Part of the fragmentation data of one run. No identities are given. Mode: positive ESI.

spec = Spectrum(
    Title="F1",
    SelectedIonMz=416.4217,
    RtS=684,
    mz=[97.0686,105.0690,133.1094,150.1231,192.1366,221.2274,261.1150,297.0608,414.3742,416.4224],
    int=[0.12,0.11,0.14,0.13,0.13,0.17,0.11,0.10,0.12,1.00]
)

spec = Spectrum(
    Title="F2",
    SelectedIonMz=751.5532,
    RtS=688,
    mz=[203.1761,439.2135,551.3373,607.3916,608.3973,663.4576,664.4473,685.4327,686.4553,687.4205],
    int=[0.19,0.16,0.14,0.36,0.24,0.29,0.18,1.00,0.41,0.17]
)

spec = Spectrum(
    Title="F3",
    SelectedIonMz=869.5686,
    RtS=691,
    mz=[149.0658,150.0639,165.1122,166.1028,204.1206,205.1082,207.1219,208.1075,209.1040,210.1157],
    int=[0.08,0.26,0.09,0.08,0.17,0.08,1.00,0.28,0.40,0.11]
)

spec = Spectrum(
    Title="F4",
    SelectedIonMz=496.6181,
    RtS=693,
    mz=[123.0605,149.1176,165.1571,211.1274,226.2890,240.3022,254.3181,258.3154,272.3349,494.6045],
    int=[0.09,0.10,0.10,0.11,0.11,0.11,0.36,0.14,0.20,1.00]
)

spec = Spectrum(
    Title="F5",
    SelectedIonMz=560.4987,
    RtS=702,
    mz=[222.1273,243.0913,288.0031,297.1261,316.2899,522.5481,557.4789,558.4770,558.5546,560.5005],
    int=[0.14,0.14,0.15,0.13,0.13,0.13,0.13,0.22,0.77,1.00]
)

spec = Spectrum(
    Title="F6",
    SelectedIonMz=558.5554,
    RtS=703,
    mz=[110.0705,124.0831,132.0998,182.1618,255.1167,272.2987,286.3098,555.2593,556.5787,558.5541],
    int=[0.12,0.12,0.16,0.13,0.12,0.12,0.21,0.13,0.14,1.00]
)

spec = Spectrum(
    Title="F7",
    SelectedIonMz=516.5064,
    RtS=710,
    mz=[131.1147,203.0679,229.1838,233.1464,254.2463,256.2837,258.2735,291.2273,513.5671,514.5375],
    int=[0.12,0.12,0.11,0.13,0.19,0.11,0.11,0.12,0.25,1.00]
)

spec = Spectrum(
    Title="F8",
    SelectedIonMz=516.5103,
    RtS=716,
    mz=[154.1202,240.2674,254.2456,256.2867,268.2963,283.3177,324.1494,513.5654,514.5361,516.5070],
    int=[0.16,0.19,0.36,0.15,0.16,0.15,0.16,0.37,1.00,0.17]
)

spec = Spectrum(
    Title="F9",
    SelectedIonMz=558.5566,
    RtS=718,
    mz=[247.2187,271.1424,281.2085,286.3035,325.3197,515.4062,516.5106,556.5349,556.5741,558.5565],
    int=[0.10,0.08,0.08,0.10,0.08,0.08,0.14,0.10,0.15,1.00]
)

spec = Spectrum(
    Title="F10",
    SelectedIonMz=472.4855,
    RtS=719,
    mz=[109.1009,133.0705,137.1279,260.2934,293.2290,312.1880,432.4144,469.5461,470.3021,472.4857],
    int=[0.06,0.07,0.07,0.06,0.06,0.09,0.07,0.09,0.06,1.00]
)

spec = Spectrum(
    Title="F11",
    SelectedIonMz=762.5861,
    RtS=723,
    mz=[161.1504,184.0712,185.0740,289.2902,438.2882,466.5338,759.5696,759.6864,760.5883,762.5921],
    int=[0.08,1.00,0.12,0.07,0.08,0.12,0.11,0.08,0.16,0.13]
)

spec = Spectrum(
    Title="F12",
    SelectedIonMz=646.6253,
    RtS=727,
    mz=[124.0863,153.1120,201.1096,226.0976,264.2652,282.2758,643.5453,644.5114,644.5703,646.6296],
    int=[0.16,0.15,0.15,0.12,1.00,0.31,0.15,0.12,0.13,0.68]
)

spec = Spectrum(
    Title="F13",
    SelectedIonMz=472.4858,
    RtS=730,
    mz=[121.1091,184.0728,245.1143,282.3075,301.1467,403.1756,469.3018,469.3535,469.5573,472.4865],
    int=[0.10,0.11,0.11,0.09,0.10,0.10,0.11,0.09,0.11,1.00]
)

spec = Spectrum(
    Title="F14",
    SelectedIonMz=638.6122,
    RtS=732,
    mz=[111.1168,136.0463,252.2676,253.2660,254.2887,264.2684,268.2971,510.5499,520.5844,536.5743],
    int=[0.14,0.14,0.16,0.14,0.14,1.00,0.20,0.24,0.17,0.16]
)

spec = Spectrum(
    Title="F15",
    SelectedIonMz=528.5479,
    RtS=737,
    mz=[187.1466,255.2845,268.2928,269.3064,525.5778,525.6089,526.4695,526.5325,526.6038,528.5498],
    int=[0.15,0.23,0.15,0.26,0.44,0.61,0.18,0.34,0.22,1.00]
)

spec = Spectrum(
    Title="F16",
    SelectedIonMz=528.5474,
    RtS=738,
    mz=[254.2760,255.2838,258.2711,283.3126,493.5401,507.5657,525.6019,526.5771,526.5860,528.5473],
    int=[0.17,0.30,0.21,0.15,0.22,0.33,0.67,0.18,0.27,1.00]
)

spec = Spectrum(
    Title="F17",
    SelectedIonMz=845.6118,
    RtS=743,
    mz=[226.9477,282.2807,323.1118,405.3413,447.2407,494.5567,522.6113,763.5909,843.6539,845.6066],
    int=[0.12,0.13,0.14,0.12,0.12,0.14,0.12,0.12,0.22,1.00]
)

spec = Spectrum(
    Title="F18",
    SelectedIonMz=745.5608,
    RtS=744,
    mz=[239.0552,301.2092,341.3118,480.5468,534.5620,603.5382,604.5410,605.5435,606.5583,745.5571],
    int=[0.15,0.18,0.16,0.32,0.16,0.21,0.16,0.25,0.18,1.00]
)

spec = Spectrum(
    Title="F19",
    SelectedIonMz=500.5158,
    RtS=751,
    mz=[115.0563,231.0748,258.2807,269.3014,357.1917,496.5363,496.5732,497.5734,498.5724,500.5158],
    int=[0.10,0.12,0.12,0.14,0.09,0.09,0.10,1.00,0.34,0.47]
)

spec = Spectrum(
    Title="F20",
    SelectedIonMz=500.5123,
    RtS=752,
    mz=[187.0888,256.2866,268.2951,272.2923,343.2000,425.2835,479.5303,497.5654,498.5725,500.5162],
    int=[0.17,0.13,0.14,0.13,0.16,0.16,0.15,1.00,0.16,0.70]
)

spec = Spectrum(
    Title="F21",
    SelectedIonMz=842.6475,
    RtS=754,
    mz=[184.0645,206.8966,207.1024,279.0859,280.0854,297.0932,298.0960,375.2239,840.6702,842.6448],
    int=[0.10,0.10,0.10,0.48,0.36,1.00,0.25,0.11,0.22,0.25]
)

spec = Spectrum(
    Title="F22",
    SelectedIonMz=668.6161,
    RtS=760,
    mz=[253.2664,264.2654,265.2728,279.1857,283.2611,284.2553,311.2906,494.5602,630.6187,668.6151],
    int=[0.18,0.85,0.18,0.18,1.00,0.16,0.39,0.24,0.17,0.24]
)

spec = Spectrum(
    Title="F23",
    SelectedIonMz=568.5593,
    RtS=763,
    mz=[252.2657,264.2657,265.2679,282.2747,282.3112,283.2749,311.2905,520.5758,566.5602,566.6182],
    int=[0.15,1.00,0.25,0.20,0.24,0.11,0.19,0.13,0.08,0.11]
)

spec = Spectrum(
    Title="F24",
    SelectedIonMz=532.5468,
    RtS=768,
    mz=[111.0910,121.0652,245.0703,268.2999,284.2979,355.2226,381.3988,518.5579,529.5320,532.5481],
    int=[0.18,0.13,0.17,0.19,0.13,0.15,0.16,0.18,0.30,1.00]
)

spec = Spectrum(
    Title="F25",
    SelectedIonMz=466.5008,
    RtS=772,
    mz=[95.0858,217.1176,226.2455,240.2686,244.2630,251.1179,254.2800,450.5010,464.4882,466.4986],
    int=[0.30,0.18,0.22,0.28,0.24,0.17,0.27,0.21,0.21,1.00]
)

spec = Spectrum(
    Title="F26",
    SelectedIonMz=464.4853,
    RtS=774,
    mz=[121.1040,133.1060,139.0821,153.1624,223.2061,226.2548,242.2516,298.3079,312.3228,419.3393],
    int=[0.84,0.67,0.64,0.73,0.79,0.68,0.67,0.72,1.00,0.64]
)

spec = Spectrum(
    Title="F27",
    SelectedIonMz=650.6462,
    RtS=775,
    mz=[252.2670,264.2674,265.2708,280.3008,282.2759,292.2933,293.2954,632.6390,633.6507,648.6135],
    int=[0.20,1.00,0.23,0.05,0.23,0.05,0.06,0.04,0.05,0.04]
)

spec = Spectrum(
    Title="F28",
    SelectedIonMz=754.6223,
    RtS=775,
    mz=[146.9865,163.0764,184.0719,209.0811,253.0695,254.0701,271.0819,272.0833,325.1985,383.2048],
    int=[0.12,0.11,0.38,0.12,1.00,0.25,0.27,0.18,0.13,0.13]
)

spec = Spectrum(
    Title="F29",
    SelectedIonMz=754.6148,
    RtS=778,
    mz=[181.0479,181.0796,182.0509,184.0710,209.0763,253.0677,254.0739,271.0769,495.5708,688.6083],
    int=[0.13,0.10,0.07,0.11,0.07,1.00,0.07,0.14,0.06,0.07]
)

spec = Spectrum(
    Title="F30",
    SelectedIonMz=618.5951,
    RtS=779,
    mz=[149.0199,252.1663,264.2631,334.3166,392.3148,494.5610,495.5782,522.2211,616.5753,618.5943],
    int=[0.12,0.11,0.11,0.11,0.10,0.25,0.13,0.13,0.10,1.00]
)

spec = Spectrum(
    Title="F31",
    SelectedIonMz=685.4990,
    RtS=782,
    mz=[125.1367,174.0998,297.2797,312.2924,323.1477,341.0833,358.3281,617.5083,618.5136,621.4178],
    int=[0.17,0.13,0.16,0.13,0.15,0.15,0.15,1.00,0.25,0.13]
)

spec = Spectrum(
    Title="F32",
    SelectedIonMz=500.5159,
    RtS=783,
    mz=[479.5294,497.5720,498.5742,500.5166],
    int=[0.04,1.00,0.15,0.52]
)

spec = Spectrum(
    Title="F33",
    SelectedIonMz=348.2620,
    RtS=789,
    mz=[121.1221,148.1060,165.1337,206.1656,207.1528,225.1545,230.1712,231.1729,248.1846,346.3599],
    int=[0.11,0.20,0.22,0.23,0.17,0.14,1.00,0.24,0.25,0.13]
)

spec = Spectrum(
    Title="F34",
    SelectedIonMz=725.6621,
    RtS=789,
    mz=[132.1127,149.0269,204.1534,204.2074,542.5685,543.5727,627.6373,666.5812,667.5748,725.6683],
    int=[0.11,0.16,0.12,0.12,0.47,0.16,0.16,1.00,0.30,0.42]
)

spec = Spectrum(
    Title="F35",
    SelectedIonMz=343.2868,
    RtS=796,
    mz=[121.1023,124.9988,165.1371,172.9762,207.1224,219.0806,240.2289,241.2348,325.2307,341.1931],
    int=[0.15,0.14,0.19,0.14,0.18,0.16,1.00,0.14,0.15,0.15]
)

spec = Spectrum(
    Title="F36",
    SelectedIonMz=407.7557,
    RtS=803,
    mz=[184.0700,250.9476,264.2688,265.2695,295.1888,313.2021,335.1668,337.2016,351.1574,355.1971],
    int=[1.00,0.30,0.58,0.29,0.51,0.37,0.61,0.38,0.38,0.50]
)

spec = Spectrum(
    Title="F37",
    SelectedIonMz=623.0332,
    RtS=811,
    mz=[187.1519,342.8734,399.0896,409.1685,418.1283,457.9703,471.1675,488.9469,540.0054,623.0255],
    int=[0.24,0.25,0.30,0.27,0.25,0.25,0.30,0.25,0.49,1.00]
)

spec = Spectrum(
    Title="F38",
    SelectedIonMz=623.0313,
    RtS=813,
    mz=[139.0014,302.9599,411.8268,415.9561,477.9903,502.8874,524.4275,540.0011,558.0048,623.0259],
    int=[0.16,0.20,0.19,0.17,0.18,0.16,0.18,0.37,0.18,1.00]
)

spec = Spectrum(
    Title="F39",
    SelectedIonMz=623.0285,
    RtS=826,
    mz=[102.0531,158.0215,179.0633,289.1317,391.9769,402.9153,475.9956,515.4149,540.0060,623.0269],
    int=[0.33,0.33,0.31,0.33,0.36,0.29,0.48,0.30,0.69,1.00]
)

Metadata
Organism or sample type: Homo sapiens
MS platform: maXis
Material: cystic fibrosis sputum
Dose: pH 8
Clinical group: cystic fibrosis
Treatment: culture in medium at set pH
Title: WinCF pH Experiment Dec 2015
Repository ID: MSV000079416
